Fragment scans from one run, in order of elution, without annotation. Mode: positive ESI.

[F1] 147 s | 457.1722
mz = { 80.9500,84.0790,85.0865,101.0708,130.1060,217.1052,229.1525,261.1319,305.1588,307.0844,325.0952,349.1861,350.1891,351.1091,369.1259,413.1446,457.1717 };
abundance = { 57,54,58,65,53,59,82,110,84,145,80,444,91,62,85,128,1000 };

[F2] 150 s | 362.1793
mz = { 84.0807,136.0770,362.1772 };
abundance = { 120,45,1000 };

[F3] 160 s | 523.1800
mz = { 86.0977,129.1034,503.2062,523.1805 };
abundance = { 7,7,13,1000 };

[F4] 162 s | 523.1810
mz = { 84.0814,129.1056,136.0782,201.1226,279.1328,323.1313,523.1801 };
abundance = { 27,17,16,16,29,21,1000 };

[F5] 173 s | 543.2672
mz = { 70.0655,84.0798,110.0726,129.1036,132.9889,136.0770,141.1016,167.0896,173.1353,182.0823,195.0888,209.1343,233.1236,237.1340,265.1340,279.1339,280.1349,294.1559,302.1013,306.1198,318.1904,324.1362,336.2033,337.2052,343.1987,393.2287,394.2269,421.1472,439.1584,440.1608,482.1989,492.1783,510.1937,511.1981,522.2695,538.2232 };
abundance = { 167,42,354,67,36,47,37,53,38,54,189,42,53,39,51,1000,196,45,49,52,55,64,278,67,37,93,47,48,298,73,115,44,162,47,39,78 };

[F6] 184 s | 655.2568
mz = { 84.0804,86.0969,129.1040,136.0769,181.0283,291.1320,622.0341,623.0317,635.2781,655.2580 };
abundance = { 27,20,43,43,23,20,51,22,62,1000 };

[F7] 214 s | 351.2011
mz = { 89.0613,131.0703,133.0863,177.1111 };
abundance = { 1000,150,621,229 };

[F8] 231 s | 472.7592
mz = { 89.0602,90.0631,133.0861,134.0894,144.0773,166.0916,177.1123,178.1165,221.1395,265.1663,287.1450,331.1741,375.2049,391.1962,435.2201,469.7525,470.2517,472.7585 };
abundance = { 152,15,237,26,85,32,115,17,51,10,13,17,12,11,14,46,18,1000 };

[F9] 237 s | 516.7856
mz = { 87.0455,89.0603,90.0635,102.0685,124.0802,133.0860,134.0907,144.0775,146.0933,166.0897,177.1122,178.1163,188.1044,199.0938,221.1388,265.1638,391.1944,479.2473,507.2770,513.7748,514.2752,516.7853 };
abundance = { 27,187,11,27,35,300,15,63,16,49,129,19,18,11,40,12,12,16,13,33,19,1000 };

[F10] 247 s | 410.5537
mz = { 73.0303,80.0568,84.0801,89.0603,102.0682,122.0622,124.0819,133.0871,144.0761,168.1055,177.1133,189.0450,200.1030,233.0763,277.0981,283.1411,347.1571,349.1830,391.2022,393.2057,408.8750 };
abundance = { 366,129,155,964,248,148,466,1000,141,151,668,146,134,168,153,129,129,146,133,182,148 };

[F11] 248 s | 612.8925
mz = { 87.0461,89.0617,90.0656,102.0699,117.0939,124.0838,131.0727,133.0891,134.0925,144.0802,146.0971,148.0770,155.1023,166.0935,175.1000,177.1164,188.1063,190.0882,199.1294,202.0881,221.1418,265.1705,281.1691,315.1759,325.1583,327.1750,366.1612,367.1709,383.1417,470.2764,490.2403,491.2420,492.2554,508.2227,595.3624,596.3615 };
abundance = { 71,686,39,124,28,156,34,1000,64,102,74,58,132,79,33,429,29,81,38,156,128,34,29,96,34,97,31,85,27,50,28,37,370,45,82,32 };

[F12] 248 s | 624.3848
mz = { 89.0621,133.0889,144.0802,177.1160,393.9792,455.9952,476.0043,477.9995,540.0176,558.0282,622.0408 };
abundance = { 55,94,30,49,27,21,25,49,114,42,1000 };

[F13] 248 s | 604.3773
mz = { 73.0308,80.0577,86.0987,87.0472,89.0614,90.0654,102.0709,110.0757,111.0791,115.0760,117.0955,120.0794,124.0827,129.1053,131.0740,133.0889,134.0923,144.0781,146.0966,155.1011,158.0934,159.1042,166.0941,177.1155,178.1268,195.1243,210.1219,406.2590,432.2385,433.2363,546.2592,547.2601,596.3681,601.3331,602.2144,602.3312 };
abundance = { 123,90,104,138,719,48,279,42,38,42,66,37,313,77,50,1000,109,82,144,231,48,68,55,437,70,42,37,98,128,56,348,136,40,39,67,39 };

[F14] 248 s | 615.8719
mz = { 89.0617,102.0699,124.0848,133.0893,144.0797,148.0766,155.1023,158.0973,166.0937,177.1158,190.0883,191.0920,202.0891,203.0931,221.1426,281.1684,282.1745,313.1583,315.1744,316.1777,323.1780,327.1746,328.1800,345.1877,367.1709,368.1750,383.1397,401.1463,448.2700,470.2774,492.2573,493.2606,494.2674,508.2203,573.3527,595.3597 };
abundance = { 350,69,50,417,80,182,44,44,82,232,270,39,487,49,65,126,42,73,335,53,54,321,67,47,244,48,38,52,46,94,1000,244,47,97,61,89 };

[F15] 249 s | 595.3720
mz = { 126.0967,166.0932,180.1094,344.1869,345.1950,346.1983,470.2837,471.2870,472.2894,595.3715 };
abundance = { 28,54,25,48,669,152,1000,318,49,674 };

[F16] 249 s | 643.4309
mz = { 87.0479,89.0636,102.0720,122.0680,124.0862,129.1078,131.0758,133.0911,134.0957,144.0827,146.0998,155.1052,166.0973,168.1129,175.1035,177.1195,178.1233,188.1107,199.1035,199.1337,210.1244,219.1304,221.1465,232.1380,265.1758,309.2022,331.1821,353.2310,479.2657,611.3439 };
abundance = { 53,646,83,22,105,24,65,1000,53,360,58,118,221,22,64,487,48,96,25,62,74,28,165,26,64,34,24,24,21,23 };

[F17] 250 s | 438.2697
mz = { 89.0631,131.0743,133.0914,139.0563,144.0830,152.0648,166.0955,174.0793,177.1196,221.1477,233.0808,287.1588,321.1352,391.2129 };
abundance = { 518,81,1000,79,354,124,89,155,446,139,145,106,75,82 };

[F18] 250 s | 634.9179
mz = { 73.0319,80.0584,87.0484,89.0636,102.0718,113.0640,117.0954,122.0689,124.0857,129.1064,131.0759,133.0915,134.0949,136.0836,144.0824,146.1007,155.1060,159.1096,166.0949,175.1045,177.1197,178.1216,188.1085,199.1340,221.1471,309.2004,383.1454,384.1481,389.1654,401.1550,435.2372,508.2357,509.2368,514.2500,595.3630,633.3171 };
abundance = { 39,83,124,666,129,42,29,28,209,33,82,1000,87,30,205,103,157,43,106,61,500,39,47,39,173,46,152,48,54,109,31,232,53,74,33,91 };

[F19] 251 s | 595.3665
mz = { 126.0956,166.0918,180.1085,344.1838,345.1921,346.1956,347.1979,470.2797,471.2824,472.2856,595.3666 };
abundance = { 37,67,36,46,737,174,24,1000,316,51,616 };

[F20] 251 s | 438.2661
mz = { 87.0473,89.0624,102.0713,124.0848,131.0714,133.0910,144.0826,146.0988,155.1020,166.0943,168.1113,177.1185,189.0528,221.1427,233.0807,349.1997,391.2106,393.2198 };
abundance = { 84,1000,248,193,107,972,314,101,156,84,125,537,121,88,84,129,87,177 };

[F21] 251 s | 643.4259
mz = { 73.0311,80.0578,86.1013,87.0463,89.0626,102.0714,113.0662,120.0840,124.0857,129.1074,131.0741,133.0895,134.0939,144.0819,146.1016,155.1044,166.0958,175.1034,177.1181,178.1252,188.1105,199.1300,203.0660,210.1214,212.1096,221.1459,265.1728,283.1841,309.1975,375.2152,435.2353,569.3381 };
abundance = { 50,51,36,80,587,107,55,54,72,43,93,1000,48,291,52,134,192,67,536,42,127,52,34,42,41,127,64,41,86,63,51,34 };

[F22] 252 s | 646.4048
mz = { 73.0307,80.0576,87.0443,89.0626,90.0665,102.0709,120.0862,124.0844,129.1056,131.0750,133.0898,134.0925,135.0969,144.0822,146.0981,155.1034,166.0957,175.1016,177.1178,178.1221,188.1096,221.1460,227.1255,288.9294,569.3388,644.0395 };
abundance = { 90,143,45,835,50,261,48,220,39,69,1000,49,40,145,76,185,132,58,487,78,51,107,34,33,42,70 };

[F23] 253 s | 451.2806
mz = { 73.0299,87.0471,89.0613,102.0687,124.0825,128.9577,131.0719,133.0883,144.0788,146.0957,159.0980,166.0934,177.1153,221.1451,233.0713,449.2903 };
abundance = { 218,147,971,371,366,130,110,1000,234,134,134,255,789,162,143,247 };

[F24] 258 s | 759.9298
mz = { 86.0956,120.0810,129.1019,173.1283,177.1089,200.1431,201.1245,202.1279,228.1797,230.0806,272.1284,300.1926,329.1473,377.1511,414.2457,425.2116,476.2195,486.2733,512.2302,617.3660,618.3648,628.8508,629.3311,730.4420,758.4282,759.9279 };
abundance = { 77,43,82,619,48,47,521,55,45,46,48,65,78,68,58,48,43,71,63,121,58,66,62,165,1000,108 };

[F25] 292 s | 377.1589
mz = { 98.0062,99.0094,117.0699,129.0693,143.0859,154.0319,155.0274,156.0296,158.0954,172.0446,173.0469,185.0757,203.0851,204.0870,211.0628,229.0650,230.0668,250.1593,251.1635,268.1696,285.1955,300.1366,301.1400 };
abundance = { 1000,39,115,37,45,186,524,42,34,337,52,82,264,51,35,490,64,444,109,138,70,177,37 };

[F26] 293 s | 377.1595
mz = { 91.0540,98.0061,99.0091,100.0023,116.0168,117.0704,120.0817,129.0706,154.0318,155.0278,156.0307,157.0239,158.0977,169.0785,172.0432,173.0485,185.0750,203.0867,229.0648,230.0672,231.0610,250.1588,251.1636,268.1721,269.1739,285.1986,300.1393,301.1408,347.1580 };
abundance = { 31,1000,50,34,34,33,73,33,134,497,57,22,23,20,302,29,56,193,312,34,24,331,78,124,25,44,145,26,38 };

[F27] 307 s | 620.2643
mz = { 113.0601,125.9902,164.0708,228.0330,269.9394,274.9322,289.9445,290.9284,291.9405,309.9536,311.9473,329.9627,331.9559,333.9486,349.9662,351.9633,353.9559,354.9418,373.9654,391.9742,393.9721,395.9687,411.9828,413.9776,415.9736,455.9887,457.9838,464.2242,475.9920,477.9896,478.9916,494.0076,540.0065,541.0082,558.0186,602.0179 };
abundance = { 32,24,23,66,42,25,63,51,34,28,25,34,99,32,29,92,49,26,38,22,207,53,23,150,121,170,61,60,208,387,48,30,1000,105,325,35 };

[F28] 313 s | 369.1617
mz = { 70.9951,98.0069,99.0078,117.0707,120.0818,126.0371,127.0416,129.0701,138.0401,156.0485,157.0528,158.0421,159.1019,169.0802,187.0901,213.0695,250.1594,251.1627,268.1708,284.1408 };
abundance = { 21,309,41,50,58,67,22,28,22,1000,76,30,29,27,117,229,176,42,37,53 };

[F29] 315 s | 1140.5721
mz = { 343.1678,344.1710,392.1967,418.1799,466.2347,468.2510,469.2558,470.2596,570.2260,571.2304,591.3160,592.3209,593.3342,594.3369,595.3434,674.3610,684.3740,685.3795,748.3385,749.3409,804.3965,984.5212,985.5386,986.5686,987.5438,1010.5273,1138.5527,1140.5668 };
abundance = { 18,16,16,14,19,210,55,14,31,16,38,33,712,239,60,14,35,24,74,32,29,107,53,15,14,16,38,1000 };

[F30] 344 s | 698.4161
mz = { 89.0601,117.0939,124.0818,133.0847,147.0804,166.0911,173.0965,175.1066,177.1131,178.1183,203.1426,221.1422,259.2057,260.2088,305.1548,324.8944,437.2310,481.2563,525.3017,562.7990,569.3194,651.4094,657.3680,695.4360,695.9240,696.4213,698.4142 };
abundance = { 68,28,29,132,74,48,31,37,49,32,29,49,145,44,72,28,48,34,37,27,30,34,28,44,32,33,1000 };

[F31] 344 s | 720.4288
mz = { 89.0603,133.0851,140.0534,147.0799,175.1007,177.1144,197.0818,259.2070,260.2110,261.1341,268.1524,296.1343,305.1508,393.2071,481.2616,507.2750,525.2937,563.3527,676.4006,695.4303,701.3931,717.4237,720.4287 };
abundance = { 78,125,26,50,23,67,42,113,29,34,75,29,23,59,20,21,30,27,29,33,23,53,1000 };

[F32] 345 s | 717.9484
mz = { 133.0879,134.0899,171.0943,173.0916,177.1127,259.2063,260.2089,265.1621,268.1493,287.2365,296.1416,305.1573,311.1230,525.2814,676.3953,695.4586 };
abundance = { 501,186,562,261,301,1000,221,214,934,193,280,228,205,221,200,191 };

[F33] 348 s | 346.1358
mz = { 136.9222,138.9186,140.9142,154.9322,164.9296,172.9443,190.9539,192.8828,225.1551,243.1664,305.1103,323.1184,341.1289 };
abundance = { 1000,60,20,387,20,120,43,50,51,35,99,65,49 };

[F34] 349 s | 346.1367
mz = { 136.9218,138.9227,154.9316,156.9304,172.9428,177.9469,190.9504,225.1494,243.1612,305.1086,323.1192,341.1306,343.3747 };
abundance = { 1000,66,342,25,63,21,21,49,31,125,61,43,20 };

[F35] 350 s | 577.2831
mz = { 142.9392,311.1266,312.1288,313.1240,329.1406 };
abundance = { 296,1000,185,59,24 };

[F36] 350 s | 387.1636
mz = { 136.9221,138.9198,154.9323,156.9297,172.9430,192.8774,225.1528,243.1630,272.8361,290.8459,305.1096,306.1135,323.1201,341.1290,342.1384,359.1418 };
abundance = { 1000,40,345,28,109,46,26,29,39,31,268,30,151,145,32,21 };

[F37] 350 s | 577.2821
mz = { 142.9392,311.1273,312.1310,313.1234 };
abundance = { 238,1000,140,46 };

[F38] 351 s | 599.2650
mz = { 142.9394,311.1271,312.1292,313.1261,314.1269,329.1380,599.2623 };
abundance = { 223,1000,196,76,22,27,62 };

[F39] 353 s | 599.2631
mz = { 142.9387,311.1266,312.1295,313.1249,329.1364,599.2672 };
abundance = { 137,1000,155,98,20,50 };

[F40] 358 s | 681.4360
mz = { 89.0607,133.0830,225.1178,311.1295,312.1307,413.2656,415.2822,416.2862,417.2833,433.2897,632.3770,632.8784,633.3816 };
abundance = { 54,101,46,191,101,156,1000,337,57,122,203,211,94 };

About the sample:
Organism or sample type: Homo sapiens
MS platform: maXis
Preparation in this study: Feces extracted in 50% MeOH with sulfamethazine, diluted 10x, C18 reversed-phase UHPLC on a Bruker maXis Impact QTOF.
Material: feces
Extract: 50% methanol
Treatment: with buffer
Method: C18 RP-UHPLC, Bruker maXis Impact
Clinical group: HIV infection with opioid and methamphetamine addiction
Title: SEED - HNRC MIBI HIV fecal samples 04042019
